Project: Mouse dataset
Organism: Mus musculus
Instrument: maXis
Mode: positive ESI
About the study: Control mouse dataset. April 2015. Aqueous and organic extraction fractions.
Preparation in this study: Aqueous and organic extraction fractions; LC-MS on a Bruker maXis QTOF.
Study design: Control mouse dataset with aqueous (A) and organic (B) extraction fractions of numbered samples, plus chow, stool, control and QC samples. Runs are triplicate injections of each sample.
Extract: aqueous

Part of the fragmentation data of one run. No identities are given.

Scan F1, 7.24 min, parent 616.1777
# strong (50-100%)
616.175
# medium (10-50%)
129.101, 557.160, 558.160
# weak (0-10%)
175.127, 187.110, 223.889, 239.162, 309.950, 352.923, 404.693, 426.819, 439.055, 489.403, 498.136, 501.136, 520.262, 533.846, 557.926, 574.176, 598.667, 614.174

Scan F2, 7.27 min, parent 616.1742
# strong (50-100%)
616.173
# medium (10-50%)
557.162, 558.157
# weak (0-10%)
277.150, 292.920, 313.217, 328.192, 342.842, 373.394, 376.345, 378.743, 395.244, 410.724, 498.147, 521.953, 534.430, 554.993, 555.161, 559.165, 564.252, 598.149, 614.180

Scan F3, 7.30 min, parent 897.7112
# strong (50-100%)
120.081, 129.103, 159.094, 201.123
# medium (10-50%)
101.069, 104.052, 136.073, 173.129, 185.129, 187.137, 200.143, 213.160, 215.134, 226.124, 227.102, 256.132, 257.155, 259.105, 316.145, 320.130, 499.254, 648.316

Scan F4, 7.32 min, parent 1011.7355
# strong (50-100%)
110.069, 129.102, 136.077, 159.090, 187.144
# medium (10-50%)
120.079, 130.067, 156.074, 168.068, 201.124, 204.087, 216.096, 227.104, 245.126, 261.119, 402.197, 789.457, 852.423, 903.922, 958.889, 963.851, 980.985

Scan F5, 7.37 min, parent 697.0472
# strong (50-100%)
136.077, 242.151, 488.256, 559.290, 560.301
# medium (10-50%)
172.069, 175.117, 215.137, 229.126, 243.107, 243.134, 244.127, 293.116, 314.165, 355.236, 371.192, 406.192, 477.236, 489.251, 647.344, 672.381, 673.375

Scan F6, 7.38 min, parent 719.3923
# strong (50-100%)
159.092, 187.144, 470.305
# medium (10-50%)
101.071, 129.102, 136.074, 167.080, 183.108, 197.124, 232.114, 240.133, 270.123, 274.180, 288.129, 358.116, 399.224, 401.227, 471.310, 484.253, 579.299, 583.390, 584.380

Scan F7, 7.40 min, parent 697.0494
# strong (50-100%)
488.256, 559.295
# medium (10-50%)
102.051, 143.081, 173.089, 175.119, 185.128, 215.138, 242.151, 243.133, 249.158, 265.119, 302.138, 355.236, 357.223, 406.198, 415.208, 431.235, 489.258, 560.286, 672.376, 673.370

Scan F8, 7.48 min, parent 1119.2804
# strong (50-100%)
126.053, 138.054, 168.063, 204.087, 366.139
# medium (10-50%)
101.077, 120.082, 159.092, 184.078, 186.079, 244.085, 258.110, 290.087, 671.395, 728.223, 740.195, 879.925, 900.311, 922.777, 996.298, 997.686, 1058.551

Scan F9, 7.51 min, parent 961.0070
# strong (50-100%)
120.081, 129.100, 136.073, 138.055, 159.093, 204.087, 366.136
# medium (10-50%)
126.055, 130.064, 168.065, 173.127, 215.137, 228.136, 290.086, 367.156, 373.159, 391.222, 473.268, 484.253, 687.707, 852.456, 908.438

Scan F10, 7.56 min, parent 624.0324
# strong (50-100%)
622.029
# medium (10-50%)
540.004
# weak (0-10%)
351.959, 393.971, 413.976, 415.970, 455.987, 475.991, 477.989, 558.016, 624.037

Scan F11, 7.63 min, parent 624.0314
# strong (50-100%)
622.028
# medium (10-50%)
540.004
# weak (0-10%)
393.971, 413.975, 455.986, 475.993, 477.988, 541.007, 558.017, 624.030

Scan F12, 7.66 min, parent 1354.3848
# strong (50-100%)
204.087, 429.268
# medium (10-50%)
120.079, 129.102, 138.055, 183.150, 211.143, 324.225, 332.195, 367.130, 400.181, 430.276, 513.259, 731.376, 747.307, 818.350, 844.428, 844.464, 845.461, 1175.567, 1176.573, 1325.154

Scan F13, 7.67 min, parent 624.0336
# strong (50-100%)
622.029
# medium (10-50%)
540.005
# weak (0-10%)
393.971, 413.976, 415.972, 455.989, 475.995, 477.988, 558.014, 624.033

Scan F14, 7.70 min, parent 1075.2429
# strong (50-100%)
138.056, 366.142
# medium (10-50%)
110.070, 120.079, 127.049, 129.102, 136.075, 141.064, 168.068, 186.076, 197.167, 204.085, 242.148, 290.090, 358.169, 376.177, 388.116, 449.217, 487.256, 528.194, 843.439, 928.990

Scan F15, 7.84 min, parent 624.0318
# strong (50-100%)
622.029
# medium (10-50%)
540.007
# weak (0-10%)
393.970, 413.977, 415.974, 475.992, 477.989, 558.016, 624.032

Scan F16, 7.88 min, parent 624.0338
# strong (50-100%)
622.029
# medium (10-50%)
540.005
# weak (0-10%)
331.954, 393.968, 413.978, 455.987, 475.995, 477.989, 541.008, 558.016, 624.030

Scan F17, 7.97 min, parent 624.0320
# strong (50-100%)
622.029
# medium (10-50%)
540.006
# weak (0-10%)
393.969, 455.986, 475.993, 477.987, 558.014, 624.032

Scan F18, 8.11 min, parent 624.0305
# strong (50-100%)
622.028
# medium (10-50%)
540.005
# weak (0-10%)
393.972, 455.985, 475.991, 477.988, 558.014, 624.032

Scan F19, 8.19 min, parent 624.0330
# strong (50-100%)
622.029
# medium (10-50%)
540.005
# weak (0-10%)
393.972, 415.970, 455.987, 475.991, 477.988, 558.017, 624.034

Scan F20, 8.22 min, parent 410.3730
# strong (50-100%)
348.327, 376.319
# medium (10-50%)
111.082, 111.118, 135.116, 137.130, 182.156, 198.179, 214.911, 224.202, 321.305, 338.345, 349.328, 350.340, 358.314, 359.306, 367.369, 368.382, 377.324, 393.344, 395.311, 410.372

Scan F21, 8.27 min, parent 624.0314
# strong (50-100%)
622.029
# medium (10-50%)
540.005
# weak (0-10%)
331.953, 393.971, 413.977, 455.986, 475.992, 477.988, 558.017, 624.033

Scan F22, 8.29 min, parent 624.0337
# strong (50-100%)
622.029
# medium (10-50%)
540.006
# weak (0-10%)
393.970, 455.987, 475.992, 477.990, 558.015, 624.033

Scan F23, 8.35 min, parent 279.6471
# strong (50-100%)
184.073
# medium (10-50%)
98.984, 104.106, 110.973, 118.921, 125.001, 136.931, 154.939, 162.947, 166.063, 172.949, 180.955, 181.025, 185.079, 198.968, 240.098
# weak (0-10%)
112.990, 192.957, 210.970, 221.085, 241.099, 246.044

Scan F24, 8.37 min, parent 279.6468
# strong (50-100%)
125.000, 184.073
# medium (10-50%)
98.983, 104.107, 112.991, 118.920, 136.931, 154.941, 162.946, 166.062, 180.957, 181.025, 192.955, 198.969, 210.970, 216.976, 239.091, 240.100
# weak (0-10%)
110.974, 139.030, 185.049, 186.059

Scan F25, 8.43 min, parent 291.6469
# strong (50-100%)
125.000, 136.931, 166.064, 184.073
# medium (10-50%)
98.983, 104.108, 118.919, 135.921, 151.010, 162.946, 163.948, 180.955, 181.026, 183.029, 185.074, 192.961, 193.056, 198.966, 215.111, 240.026, 240.099, 246.090

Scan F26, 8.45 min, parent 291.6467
# strong (50-100%)
162.946, 184.072
# medium (10-50%)
98.988, 104.105, 112.989, 118.919, 121.019, 124.999, 136.931, 137.028, 145.034, 166.062, 175.085, 180.957, 181.025, 192.955, 198.965, 210.969, 229.075, 240.101, 241.081, 269.102

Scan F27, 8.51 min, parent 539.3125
# strong (50-100%)
483.247
# medium (10-50%)
104.107, 146.982, 337.273, 484.249
# weak (0-10%)
184.073, 240.102, 319.193, 337.205, 359.257, 439.221, 443.260, 455.178, 473.191, 502.262, 502.326, 503.188, 509.773, 510.273, 510.764, 520.339, 539.310

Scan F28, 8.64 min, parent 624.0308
# strong (50-100%)
622.029
# medium (10-50%)
540.005
# weak (0-10%)
393.970, 455.990, 475.992, 477.989, 541.008, 558.016, 624.030

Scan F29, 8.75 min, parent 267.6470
# strong (50-100%)
104.107, 112.990, 136.931, 162.946, 184.073
# medium (10-50%)
118.921, 125.000, 130.027, 135.924, 154.941, 163.018, 166.061, 172.954, 180.956, 192.956, 198.968, 199.973, 210.966, 216.982, 228.976, 240.030, 240.098

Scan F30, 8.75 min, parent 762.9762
# strong (50-100%)
104.106, 459.247, 518.320
# medium (10-50%)
184.074, 313.272, 460.253, 478.326, 496.336, 515.307, 515.814, 519.322, 762.974
# weak (0-10%)
105.111, 146.981, 185.075, 359.180, 479.329, 485.769, 486.275, 510.351, 517.310, 534.290

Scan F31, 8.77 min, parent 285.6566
# strong (50-100%)
184.073
# medium (10-50%)
104.107, 112.990, 118.920, 124.998, 131.001, 136.931, 149.014, 154.941, 162.947, 163.018, 172.949, 180.957, 185.075, 192.958, 198.968, 210.966, 226.014, 228.976
# weak (0-10%)
120.936, 139.036, 193.115

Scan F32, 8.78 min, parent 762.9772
# strong (50-100%)
104.108, 184.074
# medium (10-50%)
120.084, 146.978, 159.090, 215.138, 271.713, 313.270, 337.278, 412.109, 459.243, 478.331, 482.756, 497.352, 507.280, 510.378, 510.773, 515.313, 515.813, 518.315, 519.329, 676.377

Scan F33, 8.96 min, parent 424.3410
# strong (50-100%)
424.341
# medium (10-50%)
144.101, 161.134, 317.180
# weak (0-10%)
104.098, 107.087, 109.102, 111.115, 112.995, 133.100, 162.945, 181.153, 184.069, 184.102, 245.226, 267.157, 313.205, 331.219, 335.195, 341.109, 353.192, 363.227

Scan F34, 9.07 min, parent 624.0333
# strong (50-100%)
622.029
# medium (10-50%)
540.005
# weak (0-10%)
393.972, 475.994, 477.989, 558.013, 624.032

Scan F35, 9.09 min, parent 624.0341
# strong (50-100%)
622.028
# medium (10-50%)
540.005
# weak (0-10%)
331.955, 393.973, 455.987, 475.993, 477.988, 541.006, 558.013, 624.031

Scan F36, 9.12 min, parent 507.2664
# strong (50-100%)
184.073
# medium (10-50%)
104.106, 507.263
# weak (0-10%)
120.040, 125.000, 166.058, 176.991, 185.075, 195.001, 196.998, 240.098, 256.083, 258.108, 313.271, 314.273, 327.290, 334.304, 365.306, 366.306, 415.213, 416.221, 492.340

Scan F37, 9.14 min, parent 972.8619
# strong (50-100%)
488.255, 559.290, 672.368, 914.493
# medium (10-50%)
129.103, 136.077, 173.093, 197.132, 229.124, 318.194, 328.197, 356.192, 464.308, 489.257, 552.298, 561.290, 591.831, 737.903, 801.430, 802.418, 871.480, 871.992

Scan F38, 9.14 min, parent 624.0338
# strong (50-100%)
622.029
# medium (10-50%)
540.005
# weak (0-10%)
393.971, 415.971, 455.987, 475.995, 477.987, 541.008, 558.015, 624.031

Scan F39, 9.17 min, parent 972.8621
# strong (50-100%)
136.075, 488.254, 559.300, 801.418
# medium (10-50%)
110.075, 171.074, 246.158, 257.119, 328.199, 355.237, 356.190, 360.189, 431.230, 459.257, 672.381, 714.422, 737.885, 758.456, 828.445, 871.961, 914.498, 915.514

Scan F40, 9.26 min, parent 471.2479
# strong (50-100%)
471.244
# medium (10-50%)
108.090, 134.981, 209.020, 250.941, 265.195, 327.237, 337.275, 354.915, 376.147, 377.283, 405.686, 439.221, 453.235
# weak (0-10%)
95.085, 219.761, 307.834, 330.095, 367.182, 375.015, 384.200, 467.130

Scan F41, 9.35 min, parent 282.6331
# strong (50-100%)
136.931, 154.942, 192.957
# medium (10-50%)
107.089, 110.106, 118.921, 172.954, 174.949, 180.958, 184.074, 184.940, 207.060, 210.961, 211.965, 227.000, 228.977, 251.120
# weak (0-10%)
97.966, 147.113, 150.943, 161.073, 257.148

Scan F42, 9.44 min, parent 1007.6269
# strong (50-100%)
341.303, 482.323, 524.369
# medium (10-50%)
184.073, 342.308, 464.313, 483.325, 525.372, 526.308
# weak (0-10%)
104.106, 155.011, 216.063, 310.307, 343.310, 421.268, 422.275, 465.316, 484.327, 485.332, 506.363, 526.372, 527.313

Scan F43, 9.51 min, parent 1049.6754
# strong (50-100%)
341.305, 524.370
# medium (10-50%)
104.107, 184.073, 421.270, 508.305, 525.373, 526.313
# weak (0-10%)
106.049, 155.010, 260.054, 267.269, 342.307, 354.297, 506.361, 507.367, 509.301, 526.372, 527.315, 546.350, 547.360, 1047.725

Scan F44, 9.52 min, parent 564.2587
# strong (50-100%)
459.220, 477.226
# medium (10-50%)
104.106, 136.929, 154.941, 184.074, 190.967, 192.958, 210.967, 228.977, 421.203, 459.719, 460.224, 460.723, 468.218, 468.708, 478.232, 495.239, 496.252, 510.764, 534.244, 535.251

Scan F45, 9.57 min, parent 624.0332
# strong (50-100%)
622.029
# medium (10-50%)
540.006
# weak (0-10%)
331.952, 351.957, 393.969, 413.975, 415.974, 455.989, 475.993, 477.989, 558.016, 624.032

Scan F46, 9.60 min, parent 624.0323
# strong (50-100%)
622.028
# medium (10-50%)
540.005
# weak (0-10%)
393.970, 413.974, 415.972, 455.986, 475.994, 477.988, 558.018, 624.032

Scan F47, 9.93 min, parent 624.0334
# strong (50-100%)
622.029
# medium (10-50%)
540.005
# weak (0-10%)
393.972, 413.977, 475.996, 477.988, 558.018, 624.032

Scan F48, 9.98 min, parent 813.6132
# strong (50-100%)
184.074
# medium (10-50%)
811.603
# weak (0-10%)
112.074, 120.084, 129.106, 141.067, 197.133, 201.120, 269.099, 271.110, 279.131, 291.074, 390.896, 466.184, 476.767, 536.304, 539.818, 570.272, 583.124, 705.964, 740.428, 810.597

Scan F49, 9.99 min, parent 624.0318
# strong (50-100%)
622.029
# medium (10-50%)
540.005
# weak (0-10%)
393.972, 455.986, 475.993, 477.988, 541.011, 558.015, 624.032

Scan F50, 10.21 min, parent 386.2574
# strong (50-100%)
131.000, 209.118, 343.194
# medium (10-50%)
105.068, 112.991, 117.956, 132.006, 133.102, 150.017, 151.067, 162.062, 172.104, 187.079, 223.046, 228.114, 319.194, 323.193, 333.949, 337.205, 338.201, 344.196, 365.218

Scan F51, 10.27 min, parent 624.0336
# strong (50-100%)
622.029
# medium (10-50%)
540.006
# weak (0-10%)
393.971, 413.975, 455.984, 475.995, 477.988, 541.006, 558.016, 624.034

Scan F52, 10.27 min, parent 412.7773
# strong (50-100%)
319.192, 337.205
# medium (10-50%)
125.000, 131.001, 162.943, 163.016, 184.071, 227.096, 246.937, 255.135, 260.815, 320.196, 323.225, 327.090, 338.206, 341.240, 346.226, 347.224, 355.214, 359.250, 362.256, 371.412

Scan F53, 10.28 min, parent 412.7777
# strong (50-100%)
337.203
# medium (10-50%)
163.014, 166.058, 319.194, 320.196, 338.209, 343.194, 359.244
# weak (0-10%)
141.994, 153.027, 167.988, 180.955, 184.076, 210.963, 313.206, 321.205, 321.218, 331.212, 340.221, 341.238, 342.238, 361.223

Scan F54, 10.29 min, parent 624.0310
# strong (50-100%)
622.029
# medium (10-50%)
540.006
# weak (0-10%)
331.954, 393.969, 455.990, 475.994, 477.988, 541.008, 558.015, 624.034

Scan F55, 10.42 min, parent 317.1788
# strong (50-100%)
317.178
# medium (10-50%)
97.966, 118.981, 121.101, 133.035, 139.018, 183.109, 195.066, 201.060, 208.928, 245.103, 253.282, 267.164, 279.128, 303.180
# weak (0-10%)
93.069, 105.000, 119.018, 172.041, 239.094, 264.965, 287.180

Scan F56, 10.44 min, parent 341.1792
# strong (50-100%)
341.178
# medium (10-50%)
110.972, 193.056, 197.046, 223.059, 313.214, 317.178, 335.188, 336.196
# weak (0-10%)
117.087, 135.078, 159.048, 168.101, 171.029, 175.147, 205.052, 211.075, 266.071, 274.119, 318.179, 339.162, 339.193

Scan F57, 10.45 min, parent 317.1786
# strong (50-100%)
317.178
# medium (10-50%)
97.964, 131.083, 171.032
# weak (0-10%)
110.974, 124.995, 132.152, 140.022, 140.088, 153.022, 161.093, 171.009, 183.088, 191.072, 195.073, 203.073, 222.095, 236.890, 245.112, 273.123, 279.113, 309.151

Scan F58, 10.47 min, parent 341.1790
# strong (50-100%)
341.179
# medium (10-50%)
105.000, 111.983, 183.044, 193.056, 317.179, 318.184, 335.190
# weak (0-10%)
95.082, 97.966, 107.087, 119.015, 119.082, 153.017, 192.997, 223.065, 225.081, 287.165, 301.199, 313.192, 331.155, 336.194

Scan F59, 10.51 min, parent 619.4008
# strong (50-100%)
540.007
# medium (10-50%)
341.179, 351.958, 393.971, 413.973, 415.971, 455.988, 475.991, 477.988, 558.013
# weak (0-10%)
227.923, 248.979, 289.941, 331.954, 333.951, 342.185, 371.965, 373.965, 416.964, 478.991, 541.009, 602.019

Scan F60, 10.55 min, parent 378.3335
# strong (50-100%)
378.333
# medium (10-50%)
112.988, 113.972, 130.999, 147.123, 173.145, 175.114, 184.072, 201.106, 224.894, 268.867, 271.235, 287.884, 293.187, 301.200, 313.205, 314.219, 317.175, 331.216, 335.184, 336.195, 341.177

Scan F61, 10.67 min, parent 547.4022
# strong (50-100%)
293.176, 311.189
# medium (10-50%)
294.184, 312.194, 329.199
# weak (0-10%)
110.979, 244.949, 260.106, 284.056, 295.184, 299.259, 304.078, 347.226, 367.186, 406.184, 424.052, 432.032, 473.275, 496.052, 506.353, 545.269, 545.395

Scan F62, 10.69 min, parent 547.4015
# strong (50-100%)
293.179, 311.189
# medium (10-50%)
294.182, 312.192, 329.199, 330.202
# weak (0-10%)
104.103, 124.994, 144.013, 212.929, 277.090, 311.289, 313.196, 316.944, 319.189, 331.215, 334.193, 367.187, 400.703, 415.145, 506.228, 506.344

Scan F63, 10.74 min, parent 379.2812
# strong (50-100%)
293.178, 311.188
# medium (10-50%)
110.977, 170.995, 184.077, 201.089, 279.155, 294.185, 295.186, 312.196, 313.205, 321.215, 329.201, 330.201, 339.219, 342.229, 379.277
# weak (0-10%)
97.966, 172.993, 199.046, 227.042, 295.241
